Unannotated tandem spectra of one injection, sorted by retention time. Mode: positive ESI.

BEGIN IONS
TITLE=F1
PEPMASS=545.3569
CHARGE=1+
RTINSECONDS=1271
91.052 9
193.029 21
220.133 100
266.141 14
316.200 27
317.202 23
414.658 10
432.121 13
471.174 15
528.434 12
530.698 10
END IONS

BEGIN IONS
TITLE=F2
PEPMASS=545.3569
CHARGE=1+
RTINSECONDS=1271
193.049 11
206.161 18
220.108 38
221.155 11
248.148 26
249.116 27
250.248 7
266.233 12
267.199 5
297.216 19
316.320 29
317.305 23
318.239 100
320.369 15
334.239 52
335.244 10
362.290 10
382.096 4
387.355 4
407.471 6
415.276 7
457.287 5
461.501 11
471.435 6
473.510 8
487.267 12
489.189 53
501.498 15
504.450 5
509.469 4
513.334 60
523.257 6
526.910 9
527.551 38
528.487 11
536.472 17
END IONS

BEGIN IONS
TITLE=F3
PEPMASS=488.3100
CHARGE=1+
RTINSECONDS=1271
105.954 3
133.043 4
133.087 4
194.919 3
224.071 4
309.125 4
319.113 9
320.116 11
375.176 38
376.179 100
387.851 3
411.098 3
431.232 8
432.168 3
432.244 19
447.678 4
459.745 4
471.231 7
474.099 4
483.174 4
END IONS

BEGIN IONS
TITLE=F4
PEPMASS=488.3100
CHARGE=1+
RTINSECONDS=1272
375.190 5
376.160 13
431.284 18
432.226 100
432.972 5
442.321 6
443.285 6
471.387 2
END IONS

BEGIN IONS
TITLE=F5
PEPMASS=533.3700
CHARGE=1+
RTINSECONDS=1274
431.290 25
432.285 19
487.348 100
488.330 81
489.049 4
515.383 2
END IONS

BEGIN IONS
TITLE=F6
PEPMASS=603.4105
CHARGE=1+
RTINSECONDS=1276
100.138 13
107.085 13
186.150 15
187.157 13
213.870 12
222.781 14
226.739 11
273.187 12
278.116 15
282.141 46
300.152 100
301.152 22
318.161 18
375.155 22
434.676 13
END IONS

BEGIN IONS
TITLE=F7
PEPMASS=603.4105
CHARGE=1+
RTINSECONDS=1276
544.556 3
545.377 100
547.296 2
585.467 10
586.447 5
END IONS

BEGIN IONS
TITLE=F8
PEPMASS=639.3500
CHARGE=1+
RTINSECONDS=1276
98.862 2
259.205 2
292.214 2
331.133 4
338.034 4
377.099 3
387.199 2
393.092 4
394.095 7
395.094 5
407.997 2
410.298 3
433.156 5
475.545 2
489.145 15
526.189 9
527.192 27
550.548 2
555.619 2
582.252 17
583.254 100
END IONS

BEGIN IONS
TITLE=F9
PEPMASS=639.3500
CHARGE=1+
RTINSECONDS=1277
294.275 2
410.368 3
411.282 4
433.156 8
489.136 7
527.237 3
581.353 2
582.301 24
583.282 100
584.270 3
621.497 12
622.381 34
END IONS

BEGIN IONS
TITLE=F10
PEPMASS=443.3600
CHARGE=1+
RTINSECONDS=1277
116.054 28
121.051 14
127.123 11
129.155 17
176.133 13
195.245 12
300.225 14
320.259 20
321.262 23
337.765 13
371.189 31
375.165 16
387.118 100
397.203 12
422.124 14
END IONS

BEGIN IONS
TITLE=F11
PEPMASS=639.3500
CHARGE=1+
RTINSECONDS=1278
387.252 2
411.209 4
433.116 7
489.248 10
526.321 2
527.333 3
581.334 2
582.331 27
583.292 100
584.086 8
603.554 2
621.550 17
622.407 34
END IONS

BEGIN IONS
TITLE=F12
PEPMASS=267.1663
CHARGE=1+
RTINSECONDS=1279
83.096 4
95.121 4
113.150 2
137.121 11
141.182 4
143.180 2
151.146 5
155.076 13
165.213 5
167.084 4
169.184 3
175.204 2
179.113 6
183.200 3
185.221 3
197.189 4
205.202 5
211.115 14
213.150 4
221.231 7
223.148 6
225.184 9
231.274 11
232.270 3
235.264 7
238.125 2
239.193 5
249.140 100
250.118 5
END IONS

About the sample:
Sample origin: Mus musculus
Instrument: LTQ Orbitrap Velos
Preparation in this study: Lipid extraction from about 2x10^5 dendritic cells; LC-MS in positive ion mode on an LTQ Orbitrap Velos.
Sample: method: lipidomics, positive mode, LTQ Orbitrap Velos; time: 0 h; treatment: untreated; material: dendritic cells
Title: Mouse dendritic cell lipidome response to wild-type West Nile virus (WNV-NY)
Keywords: omics, proteomics, West Nile virus
